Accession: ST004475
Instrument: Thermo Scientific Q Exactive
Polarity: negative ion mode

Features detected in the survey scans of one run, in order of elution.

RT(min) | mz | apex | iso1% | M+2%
1.06 | 159.939 | 3.6e5 | - | -
1.07 | 140.963 | 3.0e5 | - | -
1.07 | 142.925 | 1.1e5 | - | -
1.07 | 204.942 | 3.9e4 | - | -
1.08 | 99.926 | 2.6e5 | - | -
1.08 | 161.936 | 1.4e5 | - | -
1.08 | 71.050 | 3.2e4 | - | -
1.09 | 143.916 | 1.2e5 | - | -
1.09 | 158.941 | 6.4e4 | - | -
1.10 | 167.037 | 1.3e5 | - | -
1.10 | 156.945 | 3.8e4 | - | -
1.12 | 672.150 | 3.0e5 | - | -
1.12 | 598.130 | 2.6e5 | - | -
1.12 | 746.167 | 1.9e5 | - | -
1.12 | 524.111 | 1.9e5 | - | -
1.12 | 114.934 | 1.1e5 | - | -
1.13 | 671.107 | 2.2e5 | - | -
1.13 | 865.502 | 1.7e5 | 56 | -
1.13 | 455.318 | 1.0e5 | - | -
1.13 | 484.305 | 1.0e5 | - | -
1.14 | 607.094 | 3.4e5 | - | -
1.14 | 445.353 | 2.4e5 | - | -
1.14 | 167.020 | 2.1e5 | - | -
1.14 | 507.085 | 1.9e5 | - | -
1.14 | 722.598 | 1.3e5 | - | -
1.14 | 483.222 | 8.9e4 | - | -
1.15 | 417.598 | 3.5e5 | 34 | -
1.15 | 457.226 | 3.2e5 | - | -
1.15 | 150.009 | 3.2e5 | - | -
1.15 | 74.990 | 3.2e5 | - | -
1.15 | 433.140 | 1.8e5 | - | -
1.15 | 445.084 | 1.7e5 | - | -
1.15 | 505.052 | 1.1e5 | - | -
1.15 | 315.181 | 1.0e5 | - | -
1.15 | 557.097 | 7.3e4 | - | -
1.16 | 250.145 | 3.3e5 | - | -
1.16 | 427.287 | 3.1e5 | - | -
1.16 | 507.030 | 3.0e5 | - | -
1.16 | 415.307 | 2.9e5 | 36 | -
1.16 | 293.179 | 2.8e5 | - | -
1.16 | 436.272 | 2.3e5 | - | -
1.16 | 455.191 | 2.2e5 | - | -
1.16 | 543.081 | 1.8e5 | - | -
1.16 | 438.243 | 1.7e5 | - | -
1.16 | 581.049 | 1.6e5 | - | -
1.16 | 456.182 | 1.4e5 | - | -
1.16 | 226.025 | 1.3e5 | - | -
1.16 | 653.301 | 1.2e5 | - | -
1.16 | 317.072 | 1.1e5 | - | -
1.16 | 344.174 | 1.0e5 | - | -
1.16 | 509.027 | 9.5e4 | - | -
1.16 | 621.111 | 9.3e4 | - | -
1.16 | 252.073 | 8.3e4 | - | -
1.17 | 205.160 | 1.9e5 | - | -
1.17 | 413.291 | 1.6e5 | - | -
1.17 | 421.300 | 1.5e5 | - | -
1.17 | 319.231 | 1.5e5 | - | -
1.17 | 92.022 | 1.4e5 | - | -
1.17 | 412.343 | 1.3e5 | - | -
1.17 | 282.995 | 1.2e5 | - | -
1.17 | 379.197 | 1.0e5 | - | -
1.17 | 279.163 | 9.8e4 | - | -
1.17 | 362.190 | 9.0e4 | - | -
1.17 | 451.022 | 7.7e4 | - | -
1.18 | 141.070 | 3.5e5 | - | -
1.18 | 864.575 | 3.4e5 | 51 | -
1.18 | 866.592 | 3.0e5 | - | -
1.18 | 413.272 | 2.5e5 | - | -
1.18 | 389.077 | 2.4e5 | - | -
1.18 | 672.137 | 2.4e5 | - | -
1.18 | 431.032 | 2.2e5 | - | -
1.18 | 165.108 | 2.1e5 | - | -
1.18 | 467.243 | 2.0e5 | - | -
1.18 | 309.174 | 1.9e5 | - | -
1.18 | 868.607 | 1.6e5 | - | -
1.18 | 479.070 | 1.5e5 | - | -
1.18 | 493.085 | 1.3e5 | - | -
1.18 | 352.213 | 1.3e5 | - | -
1.18 | 236.096 | 1.3e5 | - | -
1.18 | 375.185 | 1.2e5 | - | -
1.18 | 412.192 | 9.6e4 | - | -
1.18 | 445.244 | 8.6e4 | - | -
1.18 | 91.957 | 8.1e4 | - | -
1.18 | 509.009 | 7.9e4 | - | -
1.19 | 445.199 | 2.6e5 | - | -
1.19 | 466.302 | 1.8e5 | - | -
1.19 | 655.421 | 1.7e5 | 48 | -
1.19 | 685.543 | 1.6e5 | 53 | -
1.19 | 451.306 | 1.6e5 | - | -
1.19 | 365.342 | 1.5e5 | - | -
1.19 | 449.043 | 1.4e5 | - | -
1.19 | 838.561 | 1.4e5 | - | -
1.19 | 299.081 | 1.3e5 | - | -
1.19 | 339.327 | 1.3e5 | - | -
1.19 | 479.338 | 1.2e5 | - | -
1.19 | 639.501 | 1.1e5 | - | -
1.19 | 508.030 | 1.1e5 | - | -
1.19 | 428.290 | 9.9e4 | - | -
1.19 | 511.043 | 9.8e4 | - | -
1.20 | 221.155 | 3.5e5 | - | -
